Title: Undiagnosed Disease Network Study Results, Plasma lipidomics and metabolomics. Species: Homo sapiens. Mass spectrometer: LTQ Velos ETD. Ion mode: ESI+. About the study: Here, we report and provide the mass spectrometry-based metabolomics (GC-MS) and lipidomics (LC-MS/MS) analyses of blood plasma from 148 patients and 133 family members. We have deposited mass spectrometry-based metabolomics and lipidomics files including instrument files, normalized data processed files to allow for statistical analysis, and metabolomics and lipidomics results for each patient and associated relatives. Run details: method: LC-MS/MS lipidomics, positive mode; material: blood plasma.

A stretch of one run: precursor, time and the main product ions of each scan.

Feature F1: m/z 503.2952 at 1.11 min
# minor [≤ 10 %]
255.0684; 264.2047; 427.2508; 467.3997
# intermediate [10–40 %]
281.1415; 371.2476; 373.1401; 415.2794; 443.2191; 445.1187; 459.1601; 468.2379
# dominant [> 40 %]
485.2189; 486.3402

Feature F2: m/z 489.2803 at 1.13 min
# minor [≤ 10 %]
297.1388; 368.9443; 412.3344; 413.2800; 415.2583; 445.2668
# intermediate [10–40 %]
359.1949; 401.2476; 429.1691; 431.2761; 454.3541
# dominant [> 40 %]
471.2889; 472.2505; 480.7843

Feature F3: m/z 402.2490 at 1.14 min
# minor [≤ 10 %]
197.1611; 326.2708; 359.3138
# intermediate [10–40 %]
255.2367; 271.1076; 283.3513; 284.3182; 329.1496; 343.1541; 357.2883; 367.2656; 368.2722
# dominant [> 40 %]
385.1400; 386.2151

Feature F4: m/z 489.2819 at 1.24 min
# minor [≤ 10 %]
369.1712; 391.0522; 415.2902; 443.3379; 445.2533; 453.2479; 454.2322
# intermediate [10–40 %]
359.2634; 401.2421; 429.1312; 431.3376
# dominant [> 40 %]
471.2298; 472.2975; 480.7736

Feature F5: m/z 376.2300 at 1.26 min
# minor [≤ 10 %]
97.0769; 111.1255; 113.1291; 115.0616; 123.1402; 141.1786; 169.0724; 299.1811; 313.3210
# intermediate [10–40 %]
99.0815; 358.3403
# dominant [> 40 %]
157.0542; 341.2802; 359.2145

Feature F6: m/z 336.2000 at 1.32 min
# minor [≤ 10 %]
123.1343; 164.1844; 248.2272; 269.1782; 276.0948; 277.0897; 285.1985; 300.2815; 301.2873
# intermediate [10–40 %]
278.2114; 290.0407; 319.2158
# dominant [> 40 %]
318.2029; 336.1993

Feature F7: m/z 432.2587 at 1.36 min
# minor [≤ 10 %]
109.1006; 247.2912; 289.2167; 303.1769; 320.8610; 345.1972; 375.2826; 387.3410; 389.3433; 397.1493
# intermediate [10–40 %]
373.1462; 398.2197
# dominant [> 40 %]
415.2845; 416.2468

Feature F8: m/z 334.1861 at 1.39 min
# intermediate [10–40 %]
97.0898; 100.9691; 113.1394; 115.1212; 123.1335; 157.0450; 167.1379; 169.1210; 171.1846; 204.2013; 271.1372; 299.1523
# dominant [> 40 %]
316.2240; 317.1933

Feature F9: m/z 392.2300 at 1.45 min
# minor [≤ 10 %]
101.0582; 111.0326; 123.0735; 332.1663; 341.2033
# intermediate [10–40 %]
97.0559; 99.0359; 112.9902; 114.9584; 157.0112; 329.1945; 357.1647
# dominant [> 40 %]
374.2689; 375.1851

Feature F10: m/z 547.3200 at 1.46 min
# minor [≤ 10 %]
433.2841; 443.3841; 485.4297; 488.4221; 536.3510
# intermediate [10–40 %]
417.2595; 459.1577; 487.2491; 489.2789; 503.4304; 511.4693; 512.3600
# dominant [> 40 %]
529.2975; 530.2921

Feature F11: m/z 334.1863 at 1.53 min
# minor [≤ 10 %]
149.1147; 215.1770
# intermediate [10–40 %]
97.0238; 101.1408; 109.0544; 113.1100; 115.0819; 157.1464; 167.0263; 169.1770; 171.0480; 299.1390; 316.1397
# dominant [> 40 %]
317.1459

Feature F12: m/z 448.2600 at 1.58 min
# intermediate [10–40 %]
97.0714; 99.0726; 113.0297; 115.0564; 123.0917; 141.1231; 157.0703; 169.0724; 204.2231; 318.1837; 371.2588; 413.2672; 430.4402
# dominant [> 40 %]
431.2663

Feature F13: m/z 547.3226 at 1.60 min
# intermediate [10–40 %]
359.2252; 447.1826; 459.1916; 470.3509; 473.1725; 487.2213; 489.2997; 501.3699; 503.2910; 538.3491
# dominant [> 40 %]
417.1859; 512.1396; 529.1750; 530.2254

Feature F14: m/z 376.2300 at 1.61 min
# minor [≤ 10 %]
109.0460; 111.0395; 115.0713; 169.2003; 215.1326; 316.1734
# intermediate [10–40 %]
97.0776; 99.0521; 113.0702; 299.2294; 341.1915; 358.3601
# dominant [> 40 %]
157.0696; 359.2285

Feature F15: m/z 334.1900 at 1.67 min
# minor [≤ 10 %]
109.1330
# intermediate [10–40 %]
97.0450; 101.0890; 111.1229; 113.0448; 115.0849; 149.0633; 157.0496; 169.1454; 171.1618; 215.0963; 299.1540; 316.1602
# dominant [> 40 %]
317.1971

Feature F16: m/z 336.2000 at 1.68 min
# intermediate [10–40 %]
93.9489; 101.0600; 184.0936; 192.1651; 216.1774; 268.9853; 317.1627; 318.2515
# dominant [> 40 %]
97.0646; 113.0596; 115.0755; 123.0799; 222.1490; 318.2074

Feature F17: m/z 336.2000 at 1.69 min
# minor [≤ 10 %]
113.1276; 285.1016
# intermediate [10–40 %]
99.1206; 101.1087; 115.0492; 123.1529; 222.2488; 276.1949; 278.2177; 290.3094; 300.2516; 301.1223
# dominant [> 40 %]
318.2415; 319.1356

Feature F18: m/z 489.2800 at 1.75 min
# minor [≤ 10 %]
255.2483; 283.2151; 412.3881
# intermediate [10–40 %]
359.2148; 401.3160; 429.2214; 431.3700; 453.4559; 454.3934; 470.5478; 478.0012
# dominant [> 40 %]
471.3538; 472.3708; 480.8561

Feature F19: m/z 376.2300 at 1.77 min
# minor [≤ 10 %]
97.0461; 109.1271; 111.1035; 113.1002; 123.1492; 169.1393; 171.1108; 215.0357; 299.2036; 313.0753
# intermediate [10–40 %]
99.0335
# dominant [> 40 %]
157.0385; 341.1517; 359.1834

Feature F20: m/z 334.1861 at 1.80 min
# intermediate [10–40 %]
97.0544; 99.1285; 109.1003; 115.1104; 149.0625; 157.0289; 167.1642; 169.1154; 171.0539; 299.0972
# dominant [> 40 %]
101.1022; 113.0283; 316.1910; 317.2411

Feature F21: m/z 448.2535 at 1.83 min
# minor [≤ 10 %]
109.1094
# intermediate [10–40 %]
97.0448; 99.0304; 113.0563; 115.0970; 123.0517; 157.0793; 169.0480; 204.2113; 318.1804; 371.2337; 413.2138; 430.4380
# dominant [> 40 %]
431.2974

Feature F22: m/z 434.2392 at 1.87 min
# minor [≤ 10 %]
111.0571; 113.1281; 304.2528
# intermediate [10–40 %]
97.0514; 99.0346; 123.0226; 141.0112; 157.0321; 357.1482; 374.2188; 399.2010; 416.3986; 434.2394
# dominant [> 40 %]
417.2184

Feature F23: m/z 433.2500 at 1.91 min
# minor [≤ 10 %]
303.2182; 313.2747; 323.0461; 333.1011; 345.2983; 387.3294
# intermediate [10–40 %]
321.0380; 373.2230; 375.2913; 389.2703; 397.3038; 398.2636
# dominant [> 40 %]
415.2602; 416.2645

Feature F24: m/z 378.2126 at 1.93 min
# intermediate [10–40 %]
97.1300; 101.1336; 111.1445; 113.0463; 115.0771; 123.1133; 141.0336; 157.0527; 248.0118; 343.2755
# dominant [> 40 %]
99.0396; 360.2223; 361.1394; 378.2071

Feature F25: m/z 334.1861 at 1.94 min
# intermediate [10–40 %]
97.0778; 101.0560; 109.1178; 113.0756; 115.1239; 157.0496; 167.1532; 169.1174; 171.0433; 187.1728; 215.1068; 274.1610
# dominant [> 40 %]
316.1873; 317.1543

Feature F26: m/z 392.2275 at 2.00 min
# intermediate [10–40 %]
97.1220; 99.0735; 113.0986; 115.1357; 123.0865; 157.0539; 169.1658; 171.1032; 329.1892; 332.2808; 356.3519; 357.2051
# dominant [> 40 %]
374.3812; 375.2070

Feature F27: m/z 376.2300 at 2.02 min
# minor [≤ 10 %]
97.0919; 109.1116; 111.0798; 115.0712; 123.0954; 141.0576; 169.1239; 299.2274; 316.2660
# intermediate [10–40 %]
99.0325; 341.2084; 358.3411
# dominant [> 40 %]
157.0632; 359.1799

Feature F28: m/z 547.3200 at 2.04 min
# minor [≤ 10 %]
258.8282; 459.3977; 487.2262; 489.2603; 511.5721; 542.0303
# intermediate [10–40 %]
280.7258; 417.3135; 512.4634; 515.7726; 528.7846; 529.5223; 530.3454
# dominant [> 40 %]
538.9254

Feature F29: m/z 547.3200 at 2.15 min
# minor [≤ 10 %]
302.7739; 417.3120; 459.1170; 487.2120; 488.1497; 500.8532; 503.3977; 512.3834; 515.7193; 535.6574; 541.5266
# intermediate [10–40 %]
529.2113; 530.0663
# dominant [> 40 %]
538.8970

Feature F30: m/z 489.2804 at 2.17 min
# minor [≤ 10 %]
359.3619; 429.3454; 443.3615; 445.2985; 465.6945; 476.7805
# intermediate [10–40 %]
391.1562; 454.3530; 477.7460; 483.1900
# dominant [> 40 %]
471.2146; 472.2101; 480.2266; 480.8484

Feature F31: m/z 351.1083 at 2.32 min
# dominant [> 40 %]
108.8697; 114.0350; 121.1018; 123.0804; 137.1342; 142.1124; 171.1192; 251.0766; 282.9901; 305.1665; 313.1761; 333.1856; 333.2401

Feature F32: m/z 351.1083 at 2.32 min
# minor [≤ 10 %]
123.0911; 191.1930; 221.0398; 233.1848; 249.2304; 307.2281; 309.2670; 315.2597
# intermediate [10–40 %]
263.0335; 289.2360; 291.0372; 293.1723; 305.3007
# dominant [> 40 %]
333.2324

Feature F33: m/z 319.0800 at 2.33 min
# minor [≤ 10 %]
99.1209; 151.1740; 177.1152; 241.2531; 259.2022; 277.2061; 300.2521
# intermediate [10–40 %]
157.1603; 231.2341; 261.2401; 273.1980; 283.1839
# dominant [> 40 %]
301.1960; 302.1405

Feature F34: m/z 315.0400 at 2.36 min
# minor [≤ 10 %]
187.2116; 219.0630; 227.0965; 255.2529; 279.1221; 283.8400; 287.2664
# intermediate [10–40 %]
269.2432; 298.2377
# dominant [> 40 %]
283.0451; 297.2503

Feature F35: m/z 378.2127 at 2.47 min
# intermediate [10–40 %]
88.0901; 101.0643; 111.0757; 113.1148; 115.1476; 123.1441; 141.0907; 248.1221
# dominant [> 40 %]
99.0468; 157.0541; 260.9772; 360.2271; 361.2474; 369.4549

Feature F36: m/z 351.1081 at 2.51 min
# minor [≤ 10 %]
195.1264; 276.1560
# intermediate [10–40 %]
193.1540; 221.1302; 237.0884; 249.1123; 251.0363; 263.3018; 289.3526; 291.1534; 293.1280; 305.1309; 319.2001
# dominant [> 40 %]
333.2063

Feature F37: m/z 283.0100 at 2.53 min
# minor [≤ 10 %]
105.1034; 123.0988; 209.1552; 223.1895; 225.2408; 237.1406; 247.1311
# intermediate [10–40 %]
195.1465; 221.2748; 239.1399
# dominant [> 40 %]
89.0674; 133.0565; 177.1056; 265.1283

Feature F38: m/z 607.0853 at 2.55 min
# minor [≤ 10 %]
349.2090; 363.2929; 421.2443; 477.3481; 493.3431; 507.3117; 519.3944; 525.1284; 547.2973; 571.4145; 590.1936
# intermediate [10–40 %]
589.2192; 598.1664
# dominant [> 40 %]
315.0117

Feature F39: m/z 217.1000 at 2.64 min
# minor [≤ 10 %]
105.1189; 109.1082; 119.0271; 134.9168; 155.1590; 157.1357; 158.0854; 199.9499
# intermediate [10–40 %]
159.1016; 171.0819; 176.0044; 189.1487
# dominant [> 40 %]
173.0580; 199.0441

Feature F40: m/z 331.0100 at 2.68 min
# minor [≤ 10 %]
98.9840; 104.9923; 132.9872; 173.0193; 203.1069; 248.9670; 249.0013; 249.0589; 249.1087; 262.9814; 271.0918; 273.1087; 298.9849
# dominant [> 40 %]
331.0114

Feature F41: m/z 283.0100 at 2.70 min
# minor [≤ 10 %]
104.9924; 123.0418; 133.0863; 195.0997; 209.0790
# dominant [> 40 %]
283.0112

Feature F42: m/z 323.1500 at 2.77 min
# intermediate [10–40 %]
123.0512; 137.1222; 193.0797; 221.1485; 223.1071; 235.1996; 245.0923; 249.1360; 265.1466; 277.1729; 291.1004
# dominant [> 40 %]
209.0933; 263.1100; 305.2036

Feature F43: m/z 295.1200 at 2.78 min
# minor [≤ 10 %]
191.0983; 195.0681; 221.1210; 233.1449; 249.1530; 276.2709
# intermediate [10–40 %]
123.0162; 137.0733; 181.0612; 207.1326; 235.1609; 237.0876
# dominant [> 40 %]
277.1613; 295.1199

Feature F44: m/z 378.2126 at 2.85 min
# intermediate [10–40 %]
101.1303; 113.0525; 115.1406; 123.1207; 141.1577; 248.1664; 289.2216; 290.2021; 318.1850; 343.2455
# dominant [> 40 %]
99.1220; 157.0719; 360.2629; 361.1547

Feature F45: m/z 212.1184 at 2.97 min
# minor [≤ 10 %]
124.0175; 136.8768; 138.1059; 153.1772; 156.2035; 184.1925; 193.2433
# intermediate [10–40 %]
148.1385; 152.1255; 154.1422; 166.1267; 171.0412; 195.1284
# dominant [> 40 %]
194.1852

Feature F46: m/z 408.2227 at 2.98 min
# intermediate [10–40 %]
99.0246; 101.0565; 111.0399; 115.0932; 169.0863; 171.1686; 357.1289; 373.1791
# dominant [> 40 %]
97.0461; 113.0434; 389.3199; 390.2803; 391.2097; 408.2268

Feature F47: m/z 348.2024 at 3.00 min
# minor [≤ 10 %]
99.1029; 111.1297; 115.1151; 157.1546; 169.0330; 229.2584; 270.8821; 285.1801; 312.3439; 316.1906
# intermediate [10–40 %]
112.9967; 313.1566
# dominant [> 40 %]
330.2020; 331.2026

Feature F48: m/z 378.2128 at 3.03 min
# intermediate [10–40 %]
101.0478; 110.9945; 113.1521; 123.0954; 141.1728; 248.2332; 317.9706; 343.2767; 359.3148
# dominant [> 40 %]
99.0816; 115.0890; 157.0578; 360.2251; 361.2555

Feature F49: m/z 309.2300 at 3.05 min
# minor [≤ 10 %]
59.0712; 195.1029; 209.2000; 267.1896
# intermediate [10–40 %]
123.0371; 193.1345; 233.0939; 249.0957; 251.1172; 263.1309; 273.2045
# dominant [> 40 %]
117.0607; 175.0782; 291.1700

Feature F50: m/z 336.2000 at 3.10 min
# minor [≤ 10 %]
131.1079
# intermediate [10–40 %]
97.1302; 99.0896; 111.1030; 114.9963; 248.2939; 276.1700; 278.2392; 290.2231; 300.2425; 301.2179
# dominant [> 40 %]
277.1560; 318.2086; 319.1283

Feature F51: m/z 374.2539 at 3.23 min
# intermediate [10–40 %]
113.0597
# dominant [> 40 %]
146.1178; 374.2540

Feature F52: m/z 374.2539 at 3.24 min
# minor [≤ 10 %]
297.1640; 302.2624; 355.3904
# intermediate [10–40 %]
113.0554; 339.0869; 356.2848
# dominant [> 40 %]
86.1223; 146.1338; 357.2406

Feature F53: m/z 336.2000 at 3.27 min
# intermediate [10–40 %]
97.0635; 141.0305; 155.0833; 158.9798; 266.8445
# dominant [> 40 %]
99.0441; 103.9146; 115.0751; 123.0805; 131.0705; 133.9049; 277.7823; 318.2126

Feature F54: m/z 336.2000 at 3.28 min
# minor [≤ 10 %]
111.1227; 285.2190; 300.3455; 301.2572
# intermediate [10–40 %]
97.1035; 113.0229; 115.0797; 130.9684; 222.0182; 276.1969; 277.1218; 278.2979
# dominant [> 40 %]
318.1749; 319.1535

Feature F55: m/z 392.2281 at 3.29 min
# minor [≤ 10 %]
169.1833; 171.2191; 329.3469; 337.0653; 341.1922; 373.2922
# intermediate [10–40 %]
99.0595; 113.0732; 115.1003; 123.0963; 157.0321; 357.2804
# dominant [> 40 %]
374.2928; 375.2191

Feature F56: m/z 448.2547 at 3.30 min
# minor [≤ 10 %]
204.2187; 371.2614
# intermediate [10–40 %]
97.0998; 99.0791; 109.0471; 113.0379; 123.1569; 141.0810; 157.0171; 169.1028; 318.2842; 413.1599; 430.4578
# dominant [> 40 %]
431.2419

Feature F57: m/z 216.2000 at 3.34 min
# minor [≤ 10 %]
96.0786; 156.1372; 163.1878; 174.1323; 187.1502; 210.1715; 214.1321
# intermediate [10–40 %]
158.0321; 170.1653; 175.0950
# dominant [> 40 %]
100.0904; 198.1731; 199.1807

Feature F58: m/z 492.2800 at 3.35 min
# minor [≤ 10 %]
111.0357; 141.0808; 456.3492; 483.6751
# intermediate [10–40 %]
113.1008; 123.1325; 157.1272; 362.2483; 432.2265; 457.1985; 473.3045
# dominant [> 40 %]
460.3190; 474.3304; 475.2326

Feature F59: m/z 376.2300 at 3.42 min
# minor [≤ 10 %]
97.0792; 111.1047; 113.1227; 115.0550; 123.1491; 141.0811; 209.0579; 299.1833; 316.2339
# intermediate [10–40 %]
99.0256; 341.1418; 358.1972
# dominant [> 40 %]
157.0662; 359.1539

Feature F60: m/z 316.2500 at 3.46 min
# minor [≤ 10 %]
155.1153; 239.0959; 256.1902; 257.7763; 270.2243; 281.1331; 298.1625
# intermediate [10–40 %]
85.0600
# dominant [> 40 %]
257.1639; 299.1495

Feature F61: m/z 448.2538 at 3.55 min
# minor [≤ 10 %]
204.2102; 301.1855
# intermediate [10–40 %]
99.1099; 109.0451; 115.0924; 123.0538; 141.0561; 157.0822; 169.0688; 318.1782; 371.2142; 413.2612; 430.4668
# dominant [> 40 %]
431.2301

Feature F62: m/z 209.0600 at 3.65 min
# minor [≤ 10 %]
109.1224; 113.1270; 123.1359; 133.1662; 135.1635; 153.0957; 173.1467; 177.1170; 181.1346
# intermediate [10–40 %]
149.1161; 151.0591; 163.1410; 167.0711
# dominant [> 40 %]
191.1084

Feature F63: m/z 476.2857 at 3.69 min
# minor [≤ 10 %]
123.0358; 363.3036; 389.2632; 431.4667; 433.3320
# intermediate [10–40 %]
347.2177; 377.1917; 417.3122; 419.2958; 441.2468; 442.2808; 458.3883
# dominant [> 40 %]
459.2849; 460.2849

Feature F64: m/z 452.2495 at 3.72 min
# intermediate [10–40 %]
97.0324; 99.0205; 113.0490; 123.0343; 157.1475; 322.2224; 392.3250; 395.1412; 416.3769; 433.3003; 435.3247
# dominant [> 40 %]
388.2567; 396.1536; 434.2925

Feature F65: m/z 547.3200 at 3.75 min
# minor [≤ 10 %]
357.1874; 473.3448; 503.2432; 511.3562
# intermediate [10–40 %]
418.2768; 459.2511; 487.1798; 489.3002; 512.3767; 528.6019; 538.6318
# dominant [> 40 %]
417.2299; 529.4138; 530.3393

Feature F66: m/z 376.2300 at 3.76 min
# minor [≤ 10 %]
111.1064; 113.0130; 115.0287; 123.1143; 141.1542; 155.1365; 169.0779; 299.1229
# intermediate [10–40 %]
97.0904; 99.0036; 358.3839
# dominant [> 40 %]
157.0767; 341.0605; 359.1693

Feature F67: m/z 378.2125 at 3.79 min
# intermediate [10–40 %]
97.0423; 101.1387; 111.0486; 113.0834; 123.0700; 141.1077; 248.1246; 318.1482; 343.3204
# dominant [> 40 %]
99.0357; 115.0595; 157.0543; 360.1513; 361.2311

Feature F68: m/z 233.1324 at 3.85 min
# minor [≤ 10 %]
91.1268; 117.0647; 177.1008; 189.0809
# intermediate [10–40 %]
105.1060; 137.0930; 155.1131; 163.0581; 173.0905; 175.1378; 187.2099; 191.1511; 205.1608
# dominant [> 40 %]
215.1293

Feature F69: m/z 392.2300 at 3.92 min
# intermediate [10–40 %]
97.0572; 99.0406; 111.1306; 113.0073; 115.1429; 123.1569; 157.0557; 329.2964; 332.1418; 341.1971; 346.3401
# dominant [> 40 %]
357.1935; 374.2733; 375.1553

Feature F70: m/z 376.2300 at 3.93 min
# minor [≤ 10 %]
97.0805; 101.0679; 111.0822; 113.1478; 115.1282; 123.1391; 169.0798; 171.0994; 299.1721; 300.9776
# intermediate [10–40 %]
99.0630; 341.1956
# dominant [> 40 %]
157.0678; 359.2154

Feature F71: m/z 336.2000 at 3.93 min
# intermediate [10–40 %]
97.0644; 101.0603; 106.9113; 113.0595; 138.0927; 142.0232; 203.8066; 222.1483; 276.0888; 294.2251
# dominant [> 40 %]
123.0801; 164.1081; 318.2065; 318.2526

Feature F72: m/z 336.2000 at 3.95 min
# minor [≤ 10 %]
95.1123; 97.0532; 99.1018; 111.1147; 115.1378; 277.0863; 278.2184; 294.2071
# intermediate [10–40 %]
101.0700; 276.2492; 300.2067; 301.2052; 319.2498
# dominant [> 40 %]
318.2192

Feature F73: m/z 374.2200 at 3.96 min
# minor [≤ 10 %]
99.0118; 111.1364; 155.0997; 157.1299; 169.1633; 171.0902; 213.1473; 239.0770; 311.2287; 313.9995
# intermediate [10–40 %]
297.2037; 339.0581; 356.3766
# dominant [> 40 %]
357.2201

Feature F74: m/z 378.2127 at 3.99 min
# intermediate [10–40 %]
111.0797; 123.1117; 141.1518; 155.1880; 318.0807; 343.2316
# dominant [> 40 %]
97.1153; 99.0696; 113.0562; 115.1269; 157.1516; 248.1602; 360.1222; 361.1338

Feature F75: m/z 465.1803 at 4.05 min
# minor [≤ 10 %]
331.1599; 377.1065; 447.3073
# dominant [> 40 %]
387.1696; 409.0991; 433.1541

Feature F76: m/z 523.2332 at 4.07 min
# intermediate [10–40 %]
279.1322; 293.2811; 295.1016; 323.1670; 393.1909; 409.2705; 435.1497; 504.4753; 506.3694; 514.2654; 514.8827
# dominant [> 40 %]
463.2228; 465.2350; 505.3735

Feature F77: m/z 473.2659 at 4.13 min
# minor [≤ 10 %]
283.2033; 341.2717; 427.2480; 464.6802
# intermediate [10–40 %]
343.2198; 385.2412; 413.2567; 415.1282; 437.3409; 438.3218; 454.3330; 456.2807
# dominant [> 40 %]
455.2816; 473.2609

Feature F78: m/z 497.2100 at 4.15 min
# minor [≤ 10 %]
301.1689; 367.1932; 409.2260; 418.6530; 440.2162; 441.1775
# intermediate [10–40 %]
197.0769; 447.1922; 479.2030
# dominant [> 40 %]
401.2449; 419.2706; 465.2167

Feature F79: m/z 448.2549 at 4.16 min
# minor [≤ 10 %]
97.0791; 99.0577; 115.0858; 123.0670; 157.0211; 169.0839; 371.2677; 391.3063; 429.3428
# intermediate [10–40 %]
318.2097; 413.2323; 430.3676; 431.2456
# dominant [> 40 %]
392.1238

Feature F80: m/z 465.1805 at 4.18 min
# minor [≤ 10 %]
331.1408; 377.1219; 433.7780; 447.2887
# dominant [> 40 %]
387.1489; 409.1094; 433.1244

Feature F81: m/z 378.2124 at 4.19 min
# intermediate [10–40 %]
95.1298; 142.1544
# dominant [> 40 %]
97.1326; 99.0863; 101.1230; 111.1325; 113.0733; 115.1248; 123.0295; 141.0555; 157.1604; 248.0242; 360.2499; 361.2320

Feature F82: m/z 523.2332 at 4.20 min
# minor [≤ 10 %]
295.1795; 335.3277; 351.1669; 363.1406; 365.2396; 477.3871; 504.4969
# intermediate [10–40 %]
393.2114; 409.2967; 435.2711; 463.3727; 506.2853
# dominant [> 40 %]
465.1932; 505.3423

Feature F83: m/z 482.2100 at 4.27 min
# minor [≤ 10 %]
123.1458; 237.0937; 295.2354; 351.2375; 352.2447; 367.2489; 393.0802; 421.3065; 422.2951; 423.2488; 447.3322; 463.3377
# intermediate [10–40 %]
464.3998
# dominant [> 40 %]
465.2663

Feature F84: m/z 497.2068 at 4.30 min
# minor [≤ 10 %]
301.1632; 419.9280; 440.1720; 441.1677
# intermediate [10–40 %]
197.0841; 447.2052; 479.2188
# dominant [> 40 %]
401.2553; 419.2080; 465.1951

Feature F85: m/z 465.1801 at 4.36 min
# minor [≤ 10 %]
331.1639; 377.1119
# dominant [> 40 %]
387.2356; 409.1649; 433.1639

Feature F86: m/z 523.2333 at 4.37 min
# minor [≤ 10 %]
279.1262; 335.1842; 351.2325; 363.1540; 379.2255; 393.2719; 435.1188; 479.2107; 506.2651; 517.4253
# intermediate [10–40 %]
337.2970; 463.3556; 505.3785
# dominant [> 40 %]
465.2093

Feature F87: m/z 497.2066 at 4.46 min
# minor [≤ 10 %]
301.1889; 439.1638; 440.2020; 441.1860
# intermediate [10–40 %]
197.0716; 447.2213; 479.2574
# dominant [> 40 %]
401.2767; 419.2503; 465.2188

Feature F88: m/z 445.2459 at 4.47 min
# minor [≤ 10 %]
325.2947; 357.1868; 401.3455; 426.3987
# intermediate [10–40 %]
313.1649; 385.0685; 387.2773; 399.3256; 409.3349; 410.3344; 429.2332
# dominant [> 40 %]
427.2903; 428.3204; 436.8374

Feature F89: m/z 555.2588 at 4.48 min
# minor [≤ 10 %]
311.0959; 367.1676; 466.2557; 538.3293
# intermediate [10–40 %]
425.1454; 465.2552; 467.1971; 492.9491; 495.2244; 496.4396; 502.7748; 537.2897; 546.7557
# dominant [> 40 %]
497.1825

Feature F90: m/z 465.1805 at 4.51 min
# minor [≤ 10 %]
331.2020; 377.2346; 433.8234
# intermediate [10–40 %]
409.1374
# dominant [> 40 %]
387.2340; 433.2042

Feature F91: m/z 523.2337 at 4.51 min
# minor [≤ 10 %]
407.2729; 463.4321; 505.4320
# dominant [> 40 %]
465.2400
